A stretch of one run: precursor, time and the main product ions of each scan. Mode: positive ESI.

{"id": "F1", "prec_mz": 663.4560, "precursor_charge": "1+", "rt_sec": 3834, "mz_array": [495.2634, 439.2012, 551.3257, 383.1389], "intensity_array": [100, 41, 18, 9]}

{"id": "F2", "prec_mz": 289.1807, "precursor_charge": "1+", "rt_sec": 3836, "mz_array": [271.2334, 229.0112, 106.1462, 272.1977, 247.1200, 227.1046, 228.2601, 107.1228, 219.2139, 229.8222], "intensity_array": [100, 35, 33, 28, 18, 12, 12, 12, 12, 11]}

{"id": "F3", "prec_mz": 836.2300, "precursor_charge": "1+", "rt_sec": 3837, "mz_array": [652.5968, 653.6015, 357.0662, 776.5878, 355.0681, 149.0442, 777.5935, 356.0691, 221.0833, 146.9810], "intensity_array": [100, 40, 36, 33, 20, 19, 17, 16, 16, 15]}

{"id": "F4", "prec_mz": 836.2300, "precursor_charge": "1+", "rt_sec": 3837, "mz_array": [776.6460, 777.6313, 357.0680, 355.0742, 356.0567, 358.0706, 651.5951, 359.0566, 283.0235, 281.0219], "intensity_array": [100, 57, 33, 16, 16, 14, 9, 8, 7, 6]}

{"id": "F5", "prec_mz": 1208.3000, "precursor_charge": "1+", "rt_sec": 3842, "mz_array": [446.3368, 431.2155, 1108.3842, 1190.3599, 1148.9136, 356.9698, 896.0697, 1151.0703, 447.1293, 341.1277], "intensity_array": [100, 94, 94, 94, 93, 92, 79, 76, 66, 66]}

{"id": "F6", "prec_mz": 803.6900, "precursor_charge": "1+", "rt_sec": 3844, "mz_array": [183.9805, 662.6576, 785.7394, 184.9860, 760.5372, 747.3055, 784.7759, 186.0077, 759.4188, 661.6550], "intensity_array": [100, 54, 29, 21, 9, 9, 9, 7, 7, 5]}

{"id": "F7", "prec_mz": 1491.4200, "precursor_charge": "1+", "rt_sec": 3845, "mz_array": [873.4673, 874.4443, 901.6067, 1210.6730, 1211.7223, 899.4879, 875.7705, 1209.7012, 892.5284, 1455.3413], "intensity_array": [100, 99, 98, 98, 89, 78, 76, 68, 53, 52]}

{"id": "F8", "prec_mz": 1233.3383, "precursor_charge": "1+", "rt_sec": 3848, "mz_array": [340.9273, 1215.7705, 980.7311, 519.3171, 1096.9697, 446.1960, 1132.8622, 633.7156, 1192.4154, 925.8652], "intensity_array": [100, 89, 59, 59, 58, 51, 46, 40, 39, 38]}

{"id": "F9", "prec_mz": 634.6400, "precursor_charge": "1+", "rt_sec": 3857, "mz_array": [265.2708, 264.2675, 266.2741, 283.2812, 282.2780, 253.2708, 252.2674, 284.2844, 616.6312, 268.2990], "intensity_array": [100, 85, 27, 25, 23, 13, 12, 6, 6, 5]}

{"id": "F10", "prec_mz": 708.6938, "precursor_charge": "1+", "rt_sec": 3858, "mz_array": [551.3260, 607.3889, 495.2640, 663.4511, 184.0722, 409.3297, 439.2034], "intensity_array": [100, 68, 67, 12, 10, 5, 5]}

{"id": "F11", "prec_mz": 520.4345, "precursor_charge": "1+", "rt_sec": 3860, "mz_array": [475.4041, 502.4969, 503.4378, 501.5345, 504.2982], "intensity_array": [100, 25, 21, 9, 4]}

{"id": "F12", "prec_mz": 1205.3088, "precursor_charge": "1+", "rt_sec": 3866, "mz_array": [355.0832, 371.0837, 445.1317, 430.0352, 429.1633, 446.0769, 341.1030, 251.0480, 355.9769, 325.0229], "intensity_array": [100, 67, 65, 55, 48, 41, 35, 35, 34, 34]}

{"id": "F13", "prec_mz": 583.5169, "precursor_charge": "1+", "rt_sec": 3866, "mz_array": [565.5394, 267.0730, 285.2574, 566.5717, 327.2458, 523.4570, 547.5308, 520.4888, 338.3411, 525.4595], "intensity_array": [100, 78, 77, 62, 46, 26, 18, 16, 15, 15]}

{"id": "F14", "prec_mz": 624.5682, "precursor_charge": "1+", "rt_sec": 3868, "mz_array": [607.5799, 606.5723, 269.1787, 561.6478, 568.4276, 579.6617, 337.3173, 221.0477, 295.1212, 431.1915], "intensity_array": [100, 94, 42, 38, 36, 24, 18, 18, 14, 13]}

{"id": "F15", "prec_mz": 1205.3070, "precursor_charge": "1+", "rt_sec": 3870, "mz_array": [371.1212, 355.0195, 445.1741, 429.1166, 356.0862, 341.0083, 430.1194, 1187.2622, 325.0494, 446.0553], "intensity_array": [100, 90, 90, 74, 57, 39, 32, 26, 20, 15]}

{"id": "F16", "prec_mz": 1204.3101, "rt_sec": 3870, "mz_array": [355.0438, 371.1284, 429.1898, 445.1940, 281.1753, 341.0407, 267.0255, 325.1365, 519.1765, 327.0801], "intensity_array": [100, 77, 39, 26, 21, 20, 19, 17, 14, 12]}

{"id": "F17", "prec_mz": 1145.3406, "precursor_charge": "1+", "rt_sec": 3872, "mz_array": [371.1498, 355.1373, 446.1772, 341.1208, 429.2302, 445.0843, 281.0283, 372.1927, 357.1473, 447.1818], "intensity_array": [100, 87, 81, 81, 81, 73, 58, 58, 49, 47]}

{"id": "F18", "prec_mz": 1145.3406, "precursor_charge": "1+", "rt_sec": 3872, "mz_array": [371.1345, 355.1308, 445.2007, 429.0594, 340.9759, 430.0787, 446.1563, 372.1044, 356.1099, 266.9412], "intensity_array": [100, 94, 92, 73, 57, 55, 53, 41, 38, 29]}

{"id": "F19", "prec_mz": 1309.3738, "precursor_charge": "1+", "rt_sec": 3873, "mz_array": [1261.4319, 1275.4885, 1292.1405, 356.6595, 1222.9087, 503.2604, 281.7963, 1280.9194, 1262.5325, 281.1423], "intensity_array": [100, 37, 24, 24, 18, 17, 10, 10, 9, 8]}

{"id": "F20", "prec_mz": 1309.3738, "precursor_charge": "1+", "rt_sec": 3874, "mz_array": [1260.4435, 1259.4358, 1292.3081, 503.2307, 429.2347, 281.1067, 430.1940, 1057.5956, 355.1639, 1102.3004], "intensity_array": [100, 75, 50, 47, 39, 36, 30, 26, 26, 25]}

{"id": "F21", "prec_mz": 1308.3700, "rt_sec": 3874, "mz_array": [1259.2443, 1290.4590, 355.0869, 1273.6110, 1038.3289, 1250.1777, 1157.8214, 503.1792, 1148.9896, 281.1379], "intensity_array": [100, 20, 13, 10, 9, 9, 8, 8, 8, 7]}

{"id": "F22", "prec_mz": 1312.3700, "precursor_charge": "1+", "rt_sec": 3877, "mz_array": [1262.4022, 1263.3682, 430.1592, 1023.8264, 916.9882, 505.1139, 1294.3259, 1277.5024, 660.7230, 565.4207], "intensity_array": [100, 94, 49, 45, 38, 32, 28, 28, 27, 25]}

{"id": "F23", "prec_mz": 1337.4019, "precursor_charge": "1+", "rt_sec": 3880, "mz_array": [355.1295, 1275.4681, 429.1053, 504.2547, 430.0317, 341.0245, 373.1666, 356.1824, 1261.4904, 1260.4385], "intensity_array": [100, 97, 52, 49, 48, 43, 39, 30, 28, 27]}

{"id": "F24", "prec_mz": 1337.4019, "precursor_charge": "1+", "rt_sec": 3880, "mz_array": [429.1575, 355.1063, 503.0521, 430.1019, 341.1364, 1274.6459, 1260.1173, 1277.3129, 1171.3947, 371.0724], "intensity_array": [100, 66, 38, 32, 29, 23, 18, 17, 13, 12]}

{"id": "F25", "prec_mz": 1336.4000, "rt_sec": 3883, "mz_array": [429.1270, 355.0202, 503.1507, 281.0643, 1273.3826, 445.1135, 325.0031, 1318.1907, 1259.4260, 341.0513], "intensity_array": [100, 79, 51, 32, 30, 22, 18, 17, 16, 14]}

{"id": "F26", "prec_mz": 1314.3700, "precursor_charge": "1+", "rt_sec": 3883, "mz_array": [1265.3286, 1264.4520, 1297.2177, 1253.3258, 1202.3513, 1279.4495, 507.2606, 477.3555, 654.6199], "intensity_array": [100, 77, 75, 44, 42, 36, 34, 26, 23]}

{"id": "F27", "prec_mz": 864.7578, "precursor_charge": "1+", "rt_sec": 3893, "mz_array": [184.0723, 146.9810, 681.5587, 681.6504, 659.5923, 207.9969, 805.5366, 805.6530, 563.4634, 289.0843], "intensity_array": [100, 85, 38, 38, 24, 9, 9, 8, 7, 5]}

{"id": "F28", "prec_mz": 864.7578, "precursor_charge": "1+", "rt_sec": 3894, "mz_array": [805.6461, 591.5190, 563.5007, 847.7659, 864.7549, 590.5147, 681.5721, 549.5239, 577.5914, 593.5933], "intensity_array": [100, 48, 37, 22, 18, 16, 14, 13, 13, 12]}

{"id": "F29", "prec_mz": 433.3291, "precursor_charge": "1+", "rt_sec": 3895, "mz_array": [275.0862, 289.1673, 141.0618, 127.0776, 320.9249, 293.1446, 85.0912, 307.1880, 322.9059, 148.9978], "intensity_array": [100, 91, 67, 55, 35, 34, 33, 30, 23, 21]}

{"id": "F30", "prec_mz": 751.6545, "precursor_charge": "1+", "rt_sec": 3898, "mz_array": [649.5808, 733.6266, 627.7055, 706.6013, 611.5267, 608.6052, 695.5597, 667.7360, 677.7112, 593.5011], "intensity_array": [100, 62, 54, 44, 41, 37, 29, 28, 22, 15]}

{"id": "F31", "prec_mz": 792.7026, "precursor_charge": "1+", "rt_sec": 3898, "mz_array": [100.1119, 184.0724, 185.0761, 186.0768], "intensity_array": [100, 50, 11, 5]}

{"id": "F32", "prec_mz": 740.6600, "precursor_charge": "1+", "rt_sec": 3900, "mz_array": [681.5154, 599.5405, 695.4182, 722.7380, 723.6683, 722.0839, 625.6409, 704.7986, 459.3524, 607.5409], "intensity_array": [100, 57, 40, 38, 22, 18, 17, 14, 14, 14]}

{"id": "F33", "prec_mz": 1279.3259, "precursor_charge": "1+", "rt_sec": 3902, "mz_array": [371.1848, 355.0848, 445.1290, 372.1896, 340.9949, 446.2922, 430.2254, 1262.0806, 1162.0684, 356.1033], "intensity_array": [100, 79, 76, 62, 60, 57, 50, 49, 39, 37]}

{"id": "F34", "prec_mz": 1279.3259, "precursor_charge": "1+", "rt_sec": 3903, "mz_array": [355.1191, 371.1025, 341.1644, 429.0898, 372.1688, 445.1602, 356.1136, 281.1024, 430.1690, 266.9727], "intensity_array": [100, 90, 60, 53, 52, 51, 49, 42, 41, 27]}

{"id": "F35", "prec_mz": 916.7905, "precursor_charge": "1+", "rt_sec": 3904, "mz_array": [589.5342, 871.7166, 617.5850, 615.5500, 575.5688, 591.5522, 881.6708, 899.8527, 853.8180, 899.0392], "intensity_array": [100, 97, 92, 70, 58, 42, 25, 22, 20, 16]}

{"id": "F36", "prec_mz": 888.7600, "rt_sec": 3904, "mz_array": [589.5378, 871.7979, 575.5472, 615.5531, 591.5460, 617.5514, 601.5635, 843.8885, 573.5420, 871.0543], "intensity_array": [100, 93, 79, 74, 69, 63, 27, 23, 16, 12]}

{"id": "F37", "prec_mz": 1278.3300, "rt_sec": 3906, "mz_array": [429.1583, 445.1988, 355.0751, 371.2317, 341.0948, 1259.9844, 503.2135, 519.3097, 415.1626, 281.1068], "intensity_array": [100, 84, 82, 57, 55, 35, 25, 23, 18, 18]}

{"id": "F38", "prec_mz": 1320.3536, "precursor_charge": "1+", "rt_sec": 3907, "mz_array": [627.7323, 1288.4286, 970.2563, 745.9730, 997.9877, 833.7734, 711.5642, 697.6903, 752.7939, 727.5139], "intensity_array": [100, 90, 82, 67, 59, 58, 56, 52, 51, 49]}

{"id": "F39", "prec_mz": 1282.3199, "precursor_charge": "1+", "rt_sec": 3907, "mz_array": [445.3401, 1264.2455, 357.1592, 431.2245, 447.0995, 1221.7646, 341.0402, 429.1556, 446.2390, 1126.0720], "intensity_array": [100, 89, 83, 82, 61, 58, 57, 52, 47, 41]}

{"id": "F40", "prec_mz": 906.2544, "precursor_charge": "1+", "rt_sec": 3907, "mz_array": [355.0686, 359.0273, 221.0835, 341.0167, 299.0606, 149.0443, 225.0419, 281.0500, 285.0085, 239.0939], "intensity_array": [100, 88, 61, 56, 50, 48, 43, 37, 36, 33]}

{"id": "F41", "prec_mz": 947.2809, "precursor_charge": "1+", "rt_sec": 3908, "mz_array": [883.7775, 928.9502, 929.8479, 665.3762, 690.4651, 615.6442, 662.5558, 667.5486, 614.6741, 882.8921], "intensity_array": [100, 73, 47, 43, 21, 19, 19, 18, 17, 16]}

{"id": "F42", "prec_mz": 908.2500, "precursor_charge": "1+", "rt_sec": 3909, "mz_array": [355.0682, 359.0269, 221.0833, 149.0441, 225.0417, 299.0605, 341.0161, 357.0658, 356.0689, 361.0242], "intensity_array": [100, 92, 85, 73, 56, 55, 52, 49, 44, 43]}

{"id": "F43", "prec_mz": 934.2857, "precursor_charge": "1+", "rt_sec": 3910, "mz_array": [632.5454, 916.9369, 870.8059, 429.1096, 578.5547, 606.6088, 605.6427, 888.8812, 915.2977, 633.3757], "intensity_array": [100, 73, 68, 56, 54, 53, 51, 50, 45, 32]}

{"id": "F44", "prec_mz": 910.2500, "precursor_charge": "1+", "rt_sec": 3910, "mz_array": [357.0661, 361.0249, 149.0442, 221.0834, 355.0683, 359.0287, 225.0419, 356.0690, 343.0146, 360.0273], "intensity_array": [100, 94, 92, 85, 75, 63, 60, 58, 57, 54]}

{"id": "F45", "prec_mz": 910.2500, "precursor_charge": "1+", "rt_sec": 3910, "mz_array": [431.1094, 430.1058, 432.1023, 357.0737, 429.0949, 433.1029, 356.0487, 355.0800, 342.9908, 341.0541], "intensity_array": [100, 47, 45, 43, 39, 33, 30, 28, 26, 17]}

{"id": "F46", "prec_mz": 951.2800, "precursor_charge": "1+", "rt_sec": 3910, "mz_array": [934.0476, 891.7185, 619.6891, 356.0813, 418.4634, 854.0978, 341.0147, 371.0925, 266.1118, 915.9634], "intensity_array": [100, 77, 62, 61, 59, 56, 54, 54, 49, 44]}

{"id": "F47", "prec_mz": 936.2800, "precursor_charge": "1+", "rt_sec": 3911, "mz_array": [918.1821, 872.9144, 907.9419, 607.4083, 541.2721, 900.7388, 655.7324, 835.8252, 355.0801, 809.9679], "intensity_array": [100, 88, 71, 67, 65, 62, 56, 53, 52, 52]}

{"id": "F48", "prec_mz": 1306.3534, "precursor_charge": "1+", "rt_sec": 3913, "mz_array": [356.1314, 1060.7909, 605.6876, 340.9852, 446.1448, 723.5359, 1100.2296, 429.2311, 951.5880, 520.2070], "intensity_array": [100, 80, 79, 73, 65, 61, 49, 45, 41, 40]}

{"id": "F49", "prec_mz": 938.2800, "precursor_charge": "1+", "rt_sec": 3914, "mz_array": [306.0104, 920.8309, 919.8140, 653.5289, 878.6289, 654.5504, 655.6490, 875.3860, 901.4913, 835.7318], "intensity_array": [100, 76, 44, 41, 38, 29, 22, 16, 14, 14]}

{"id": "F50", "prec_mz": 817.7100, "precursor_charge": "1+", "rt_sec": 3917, "mz_array": [184.0134, 799.7476, 184.9939, 798.7034, 185.9808], "intensity_array": [100, 19, 19, 17, 4]}

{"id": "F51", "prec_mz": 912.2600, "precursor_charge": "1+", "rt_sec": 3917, "mz_array": [357.0667, 361.0253, 149.0444, 358.0670, 221.0837, 362.0250, 359.0611, 223.0800, 343.0146, 301.0580], "intensity_array": [100, 94, 79, 69, 68, 59, 57, 57, 55, 54]}

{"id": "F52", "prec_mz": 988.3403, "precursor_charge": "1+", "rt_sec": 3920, "mz_array": [969.9199, 970.9758, 659.6587, 927.9739, 632.4855, 931.8669, 606.5405, 903.7019, 953.0667, 631.6182], "intensity_array": [100, 87, 33, 26, 26, 25, 23, 23, 20, 20]}

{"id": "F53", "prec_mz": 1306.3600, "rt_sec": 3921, "mz_array": [1288.2583, 429.2187, 997.9291, 1246.4147, 371.0880, 837.9606, 1101.1488, 1262.1906, 1260.1176, 355.1670], "intensity_array": [100, 48, 39, 36, 36, 32, 32, 30, 27, 26]}

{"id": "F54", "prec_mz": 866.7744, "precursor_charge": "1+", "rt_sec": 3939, "mz_array": [593.6299, 611.5470, 807.7441, 848.8678, 592.5615, 551.5282, 849.8124, 579.6332, 681.7217, 184.0730], "intensity_array": [100, 95, 77, 67, 64, 59, 57, 54, 50, 47]}

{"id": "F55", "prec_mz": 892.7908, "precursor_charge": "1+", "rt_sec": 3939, "mz_array": [184.0723, 317.2068, 637.4772, 611.4614, 146.9813], "intensity_array": [100, 10, 8, 5, 5]}

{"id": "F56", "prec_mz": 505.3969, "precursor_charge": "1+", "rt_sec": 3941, "mz_array": [487.5203, 283.0971, 281.0207, 417.1387, 488.3704, 460.3690, 282.1347, 447.3961, 445.4963, 496.7493], "intensity_array": [100, 58, 58, 50, 27, 21, 19, 18, 15, 14]}

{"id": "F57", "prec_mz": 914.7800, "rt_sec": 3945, "mz_array": [897.8021, 615.5199, 617.5295, 601.5434, 896.9781, 879.7932, 869.7192, 882.7672, 599.6205, 613.4933], "intensity_array": [100, 92, 52, 28, 25, 23, 13, 13, 12, 10]}

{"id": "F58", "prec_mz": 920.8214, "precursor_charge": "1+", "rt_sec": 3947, "mz_array": [638.4801, 184.0724, 317.2073, 637.4747, 318.2110, 640.4981, 319.2222, 639.4947, 664.4939, 305.2458], "intensity_array": [100, 98, 80, 44, 40, 26, 19, 15, 11, 11]}

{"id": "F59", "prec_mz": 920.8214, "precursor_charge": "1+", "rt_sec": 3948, "mz_array": [920.8181, 857.8350, 601.5792, 575.5314, 577.5797, 603.6031, 902.9319, 638.5085, 839.9116, 838.7634], "intensity_array": [100, 59, 52, 47, 30, 22, 11, 9, 6, 6]}

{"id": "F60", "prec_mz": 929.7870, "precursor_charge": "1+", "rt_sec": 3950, "mz_array": [911.9740, 871.9261, 911.3492, 869.9070, 631.6124, 893.9476, 870.7487, 884.9370, 897.9061, 673.8411], "intensity_array": [100, 59, 59, 53, 46, 44, 44, 43, 29, 22]}

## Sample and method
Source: Mus musculus
Acquired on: LTQ Orbitrap Velos
Preparation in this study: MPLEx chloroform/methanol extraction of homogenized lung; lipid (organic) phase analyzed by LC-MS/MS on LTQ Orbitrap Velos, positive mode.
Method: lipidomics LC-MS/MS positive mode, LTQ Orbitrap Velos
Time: 1 days
Material: lung
Project: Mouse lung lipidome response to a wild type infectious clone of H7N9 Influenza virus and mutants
